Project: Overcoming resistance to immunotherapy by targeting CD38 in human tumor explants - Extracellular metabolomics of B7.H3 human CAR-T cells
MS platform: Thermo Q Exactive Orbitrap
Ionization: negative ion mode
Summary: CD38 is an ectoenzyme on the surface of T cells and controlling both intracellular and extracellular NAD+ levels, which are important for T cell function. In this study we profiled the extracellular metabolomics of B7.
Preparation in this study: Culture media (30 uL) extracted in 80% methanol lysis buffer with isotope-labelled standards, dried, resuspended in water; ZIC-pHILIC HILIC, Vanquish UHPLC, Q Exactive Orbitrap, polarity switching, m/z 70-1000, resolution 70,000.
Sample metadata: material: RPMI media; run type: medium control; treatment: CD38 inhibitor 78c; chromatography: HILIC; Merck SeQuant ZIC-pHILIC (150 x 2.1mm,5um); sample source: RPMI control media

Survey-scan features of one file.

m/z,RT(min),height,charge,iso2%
135.045,5.07,3.2e5,-,-
188.986,5.09,1.1e6,-,-
169.061,5.09,8.4e5,-,-
185.093,5.09,7.7e5,-,-
173.009,5.09,6.9e5,-,-
244.118,5.09,3.8e5,-,-
232.924,5.11,1.8e6,-,-
107.036,5.11,9.1e5,-,-
323.106,5.11,8.0e5,-,-
132.056,5.11,5.9e5,-,-
435.063,5.11,4.7e5,-,-
187.108,5.11,3.6e5,-,-
330.063,5.11,2.8e5,-,-
180.066,5.11,2.5e5,-,-
224.090,5.13,7.1e5,-,-
82.954,5.13,4.3e5,-,-
135.066,5.13,3.3e5,-,-
128.035,5.14,2.3e6,-,-
130.051,5.14,5.8e5,-,-
182.045,5.14,5.3e5,-,-
150.023,5.14,2.8e5,-,-
147.066,5.14,2.6e5,-,-
155.046,5.14,2.5e5,-,-
139.051,5.16,5.2e5,-,-
232.118,5.16,3.7e5,-,-
117.036,5.22,8.8e5,-,-
100.040,5.22,7.2e5,-,-
367.081,5.22,6.2e5,1,-
241.035,5.22,4.7e5,-,-
289.103,5.22,4.3e5,-,-
157.013,5.24,2.0e6,-,-
226.083,5.24,7.0e5,-,-
136.028,5.24,3.1e5,-,-
197.056,5.24,2.6e5,-,-
552.164,5.28,1.2e6,1,-
196.028,5.28,8.0e5,-,-
293.051,5.28,5.7e5,-,-
110.024,5.30,1.2e6,-,-
203.111,5.30,3.8e5,-,-
217.035,5.30,3.7e5,-,-
103.040,5.32,2.3e6,1,-
98.024,5.32,1.1e6,-,-
153.067,5.32,1.1e6,1,-
360.065,5.32,4.7e5,-,-
100.985,5.34,1.2e6,-,-
84.045,5.34,2.8e5,-,-
137.024,5.36,5.4e5,-,-
263.051,5.36,4.1e5,-,-
163.062,5.36,4.0e5,-,-
396.113,5.36,3.1e5,-,-
188.056,5.36,3.1e5,-,-
121.052,5.36,2.6e5,-,-
172.957,5.38,2.4e6,-,-
130.081,5.38,2.4e6,-,-
353.049,5.38,1.3e6,-,-
232.924,5.38,1.2e6,-,-
154.947,5.38,9.1e5,-,-
160.061,5.38,5.4e5,-,-
148.051,5.38,4.0e5,-,-
178.051,5.38,3.4e5,-,-
136.051,5.38,3.3e5,-,-
192.048,5.39,1.3e6,-,-
333.091,5.39,1.2e6,-,-
257.030,5.39,1.0e6,-,-
130.079,5.39,9.0e5,-,-
130.077,5.39,4.0e5,-,-
152.035,5.39,3.5e5,-,-
188.061,5.39,3.4e5,-,-
265.057,5.39,2.9e5,-,-
142.051,5.41,1.6e6,-,-
189.057,5.41,1.1e6,-,-
448.162,5.41,8.7e5,-,-
247.045,5.41,6.5e5,-,-
390.130,5.41,3.4e5,-,-
214.108,5.41,2.9e5,-,-
359.061,5.43,2.7e6,-,-
328.980,5.43,2.0e6,-,-
302.068,5.43,1.6e6,1,-
111.008,5.43,9.5e5,-,-
183.006,5.43,8.1e5,-,-
190.050,5.43,5.4e5,-,-
327.984,5.43,5.4e5,-,-
225.051,5.43,5.0e5,-,-
99.008,5.43,4.9e5,-,-
218.066,5.43,4.8e5,-,-
123.902,5.43,4.3e5,-,-
332.079,5.43,3.6e5,-,-
347.042,5.43,3.5e5,-,-
356.079,5.43,3.4e5,-,-
327.100,5.43,3.1e5,-,-
83.014,5.43,3.1e5,-,-
288.107,5.43,3.0e5,-,-
170.118,5.43,2.9e5,-,-
185.003,5.43,2.8e5,-,-
461.074,5.43,2.5e5,-,-
250.007,5.45,1.2e6,-,-
130.047,5.45,1.2e6,-,-
130.126,5.45,9.8e5,-,-
188.092,5.45,6.1e5,-,-
130.077,5.45,5.5e5,-,-
463.035,5.45,5.5e5,-,-
173.026,5.45,4.7e5,-,-
136.101,5.47,7.1e5,-,-
447.165,5.47,2.5e5,-,-
146.045,5.49,2.1e6,-,-
216.087,5.49,1.6e6,-,-
413.083,5.49,1.4e6,-,-
278.124,5.49,1.3e6,1,-
301.072,5.49,5.2e5,-,-
207.077,5.49,3.5e5,-,-
210.025,5.49,2.6e5,-,-
385.105,5.49,2.5e5,-,-
371.061,5.49,2.5e5,-,-
107.036,5.51,2.5e6,-,-
135.056,5.51,1.7e6,-,-
106.041,5.51,1.4e6,-,-
217.052,5.51,1.3e6,-,-
109.040,5.51,1.1e6,-,-
232.924,5.51,9.2e5,-,-
158.082,5.51,8.8e5,-,-
390.157,5.51,6.6e5,-,-
125.035,5.51,6.0e5,-,-
165.040,5.51,5.9e5,-,-
199.072,5.51,5.7e5,-,-
215.082,5.51,5.5e5,-,-
167.046,5.51,4.8e5,-,-
274.073,5.51,4.6e5,-,-
127.051,5.51,4.0e5,-,-
180.103,5.51,3.7e5,-,-
113.035,5.51,3.7e5,-,-
157.051,5.51,3.4e5,-,-
165.067,5.51,3.3e5,-,-
99.020,5.51,3.1e5,-,-
193.061,5.51,2.8e5,-,-
226.075,5.51,2.8e5,-,-
399.056,5.51,2.6e5,-,-
246.061,5.51,2.5e5,-,-
269.030,5.51,2.5e5,-,-
131.084,5.53,2.5e6,1,-
357.046,5.53,3.9e5,-,-
289.056,5.53,3.2e5,-,-
88.040,5.53,3.1e5,-,-
329.981,5.53,3.1e5,-,-
463.072,5.53,3.0e5,-,-
263.022,5.55,2.4e6,1,-
103.015,5.55,1.2e6,-,-
130.102,5.55,7.5e5,-,-
150.023,5.55,5.9e5,-,-
228.098,5.55,4.0e5,-,-
327.996,5.55,2.7e5,-,-
135.945,5.57,1.5e6,-,-
130.127,5.57,1.1e6,-,-
170.079,5.57,1.1e6,-,-
283.163,5.57,8.8e5,-,-
130.104,5.57,7.1e5,-,-
317.101,5.57,3.7e5,-,-
240.028,5.57,3.4e5,-,-
301.056,5.57,2.5e5,-,-
130.071,5.59,7.4e5,-,-
130.100,5.59,4.2e5,-,-
174.077,5.59,2.9e5,-,-
224.092,5.60,8.3e5,-,-
304.052,5.60,4.4e5,-,-
336.898,5.60,2.7e5,-,-
173.957,5.62,2.6e5,-,-
237.124,5.64,2.8e6,-,-
353.048,5.64,2.6e6,-,-
166.054,5.64,2.1e6,-,-
289.101,5.64,1.2e6,-,-
89.021,5.64,7.9e5,-,-
107.036,5.64,6.5e5,-,-
178.051,5.64,6.2e5,1,-
198.149,5.66,1.7e6,1,-
310.096,5.66,7.1e5,-,-
242.139,5.66,5.6e5,-,-
200.061,5.66,4.9e5,-,-
220.064,5.66,2.6e5,-,-
201.057,5.70,1.8e6,-,-
116.035,5.70,4.8e5,-,-
130.050,5.70,2.9e5,-,-
74.024,5.70,2.6e5,-,-
221.012,5.74,1.6e6,-,-
178.050,5.80,3.8e5,-,-
130.051,5.80,2.5e5,-,-
162.960,5.82,2.8e5,-,-
155.001,5.83,4.6e5,-,-
187.050,5.83,4.0e5,-,-
89.021,5.85,1.0e6,-,-
187.033,5.85,5.2e5,-,-
256.028,5.87,4.8e5,-,-
233.083,5.87,3.2e5,-,-
289.101,5.89,7.3e5,-,-
372.970,5.89,5.4e5,-,-
423.122,5.89,4.3e5,-,-
507.202,5.89,3.5e5,-,-
353.048,5.91,1.8e6,1,-
130.096,5.91,6.1e5,-,-
130.046,5.91,5.7e5,-,-
111.020,5.91,4.7e5,-,-
231.049,5.91,3.8e5,-,-
148.051,5.91,3.4e5,-,-
134.036,5.91,2.9e5,-,-
158.045,5.91,2.8e5,-,-
89.046,5.91,2.7e5,-,-
289.985,5.91,2.6e5,-,-
128.072,5.93,6.4e5,-,-
267.073,5.93,4.2e5,-,-
244.063,5.95,2.2e6,-,-
261.061,5.95,6.0e5,-,-
244.050,5.95,5.9e5,-,-
154.051,5.95,4.2e5,-,-
215.067,5.95,4.0e5,-,-
212.056,5.95,3.6e5,-,-
266.998,5.95,2.6e5,-,-
132.091,5.97,2.3e6,1,-
288.985,5.97,2.0e6,-,-
131.084,5.97,1.7e6,-,-
269.978,5.97,1.2e6,-,-
194.905,5.97,9.8e5,-,-
132.094,5.97,9.1e5,-,-
294.993,5.97,9.0e5,-,-
170.079,5.97,7.2e5,-,-
403.068,5.97,6.9e5,1,-
298.989,5.97,5.9e5,-,-
201.040,5.97,5.7e5,-,-
261.078,5.97,5.4e5,-,-
366.963,5.97,5.3e5,-,-
271.974,5.97,5.2e5,-,-
258.920,5.97,5.0e5,-,-
238.127,5.97,4.9e5,-,-
344.975,5.97,4.8e5,-,-
237.004,5.97,4.4e5,-,-
243.067,5.97,4.3e5,-,-
287.989,5.97,4.2e5,-,-
136.101,5.97,4.0e5,-,-
133.031,5.97,3.6e5,-,-
159.030,5.97,3.0e5,-,-
293.996,5.97,2.9e5,-,-
272.971,5.97,2.9e5,-,-
155.046,5.97,2.8e5,-,-
248.973,5.97,2.6e5,-,-
116.071,5.99,1.8e6,1,-
187.048,5.99,1.6e6,-,-
198.040,5.99,9.2e5,-,-
256.046,5.99,3.6e5,-,-
206.066,5.99,3.4e5,-,-
409.025,5.99,2.6e5,-,-
178.072,6.01,8.3e5,-,-
130.070,6.01,5.3e5,-,-
226.996,6.03,1.3e6,-,-
131.092,6.03,8.6e5,-,-
130.103,6.03,7.2e5,-,-
71.014,6.03,7.1e5,-,-
170.996,6.03,5.0e5,-,-
130.099,6.03,4.9e5,-,-
176.092,6.03,4.5e5,-,-
228.993,6.03,4.1e5,-,-
347.027,6.03,3.5e5,-,-
300.039,6.03,2.5e5,-,-
129.019,6.05,1.9e6,-,-
161.009,6.05,5.6e5,-,-
367.067,6.05,4.1e5,-,-
255.062,6.05,4.0e5,-,-
269.049,6.05,3.8e5,-,-
230.086,6.05,3.6e5,-,-
351.019,6.05,3.0e5,-,-
172.025,6.06,1.9e6,-,-
130.048,6.06,7.4e5,-,-
187.033,6.06,7.3e5,-,-
348.952,6.06,5.9e5,-,-
301.019,6.06,5.0e5,-,-
281.150,6.06,3.1e5,-,-
157.050,6.06,2.5e5,-,-
145.014,6.08,2.7e6,-,-
262.097,6.08,1.2e6,1,-
337.041,6.08,8.7e5,-,-
156.102,6.08,4.2e5,-,-
128.030,6.08,3.5e5,-,-
102.056,6.08,2.8e5,-,-
390.067,6.08,2.7e5,-,-
365.089,6.08,2.5e5,-,-
219.077,6.12,5.2e5,-,-
115.020,6.14,2.5e6,-,-
91.028,6.14,1.1e6,-,-
275.057,6.14,8.9e5,-,-
275.040,6.14,6.3e5,-,-
359.078,6.14,5.3e5,-,-
261.041,6.14,5.0e5,-,-
243.031,6.14,4.7e5,-,-
177.040,6.14,4.5e5,-,-
306.082,6.16,3.5e5,-,-
141.019,6.16,3.5e5,-,-
89.001,6.16,3.1e5,-,-
142.066,6.18,3.1e5,-,-
375.073,6.18,2.8e5,-,-
222.015,6.18,2.5e5,-,-
333.091,6.20,2.5e6,-,-
129.056,6.20,3.0e5,-,-
187.007,6.20,2.6e5,-,-
169.014,6.22,3.8e5,-,-
307.067,6.22,2.8e5,-,-
274.061,6.22,2.8e5,-,-
191.019,6.24,1.8e6,-,-
187.033,6.24,1.3e6,-,-
302.000,6.24,7.1e5,-,-
114.024,6.24,7.1e5,-,-
319.077,6.24,5.9e5,-,-
186.037,6.24,2.7e5,-,-
187.048,6.26,2.1e6,-,-
406.098,6.26,3.0e5,-,-
225.064,6.27,1.5e6,-,-
100.040,6.27,5.9e5,-,-
429.153,6.27,5.3e5,1,-
188.036,6.27,3.4e5,-,-
204.079,6.27,3.2e5,-,-
290.040,6.27,3.1e5,-,-
152.002,6.27,2.8e5,-,-
116.050,6.29,1.2e6,-,-
155.001,6.29,1.1e6,-,-
201.088,6.29,1.1e6,-,-
327.100,6.29,8.4e5,-,-
246.066,6.29,8.1e5,-,-
288.040,6.29,6.7e5,-,-
190.035,6.29,3.2e5,-,-
367.014,6.29,2.8e5,-,-
229.082,6.31,2.5e6,-,-
192.997,6.31,1.5e6,-,-
354.107,6.31,1.1e6,1,-
128.030,6.31,9.3e5,-,-
385.024,6.31,6.2e5,1,-
188.048,6.31,5.7e5,-,-
322.040,6.31,4.9e5,-,-
163.024,6.31,3.9e5,-,-
192.001,6.31,3.5e5,-,-
89.046,6.31,3.2e5,-,-
340.070,6.31,2.8e5,-,-
346.041,6.31,2.5e5,-,-
115.020,6.33,2.7e6,-,-
364.052,6.33,1.6e6,-,-
99.008,6.33,8.0e5,-,-
211.008,6.33,4.6e5,-,-
203.072,6.33,3.6e5,-,-
285.085,6.33,3.5e5,-,-
277.056,6.33,3.4e5,-,-
91.028,6.35,8.7e5,-,-
233.030,6.35,6.2e5,-,-
112.988,6.35,3.8e5,-,-
129.019,6.37,2.2e6,-,-
321.065,6.37,1.2e6,-,-
303.054,6.37,7.2e5,-,-
115.020,6.39,2.7e6,-,-
299.068,6.39,4.3e5,-,-
186.054,6.39,3.5e5,-,-
278.124,6.39,3.0e5,-,-
505.130,6.39,2.5e5,-,-
187.048,6.41,1.9e6,-,-
89.027,6.41,9.9e5,-,-
187.050,6.41,9.2e5,-,-
112.988,6.41,2.5e5,-,-
128.030,6.43,1.0e6,-,-
128.039,6.43,8.9e5,-,-
187.053,6.43,5.7e5,-,-
257.077,6.43,4.9e5,-,-
165.991,6.43,3.2e5,-,-
186.054,6.43,2.5e5,-,-
322.067,6.43,2.5e5,-,-
323.041,6.45,4.7e5,-,-
293.068,6.45,3.3e5,-,-
115.020,6.47,2.1e6,-,-
187.033,6.47,1.2e6,-,-
224.027,6.47,3.6e5,-,-
283.068,6.47,3.4e5,-,-
303.001,6.47,3.1e5,-,-
127.996,6.47,2.6e5,-,-
225.024,6.49,1.2e6,-,-
147.047,6.49,5.5e5,-,-
298.989,6.49,5.0e5,-,-
121.050,6.50,2.4e6,1,-
187.034,6.50,8.0e5,-,-
236.004,6.50,6.1e5,-,-
129.032,6.50,5.8e5,-,-
251.094,6.50,5.6e5,-,-
376.048,6.50,2.9e5,-,-
128.043,6.50,2.7e5,-,-
232.020,6.52,2.9e5,-,-
94.980,6.54,2.5e6,-,-
128.031,6.54,1.0e6,-,-
128.031,6.54,7.7e5,-,-
103.040,6.54,5.5e5,-,-
122.024,6.54,2.7e5,-,-
430.083,6.56,3.1e5,-,-
243.081,6.58,2.9e5,-,-
301.041,6.58,2.8e5,-,-
333.091,6.60,9.3e5,-,-
107.036,6.60,4.3e5,-,-
155.001,6.64,1.2e6,-,-
202.119,6.66,4.3e5,-,-
159.015,6.66,2.5e5,-,-
94.980,6.68,1.5e6,-,-
270.101,6.70,3.9e5,-,-
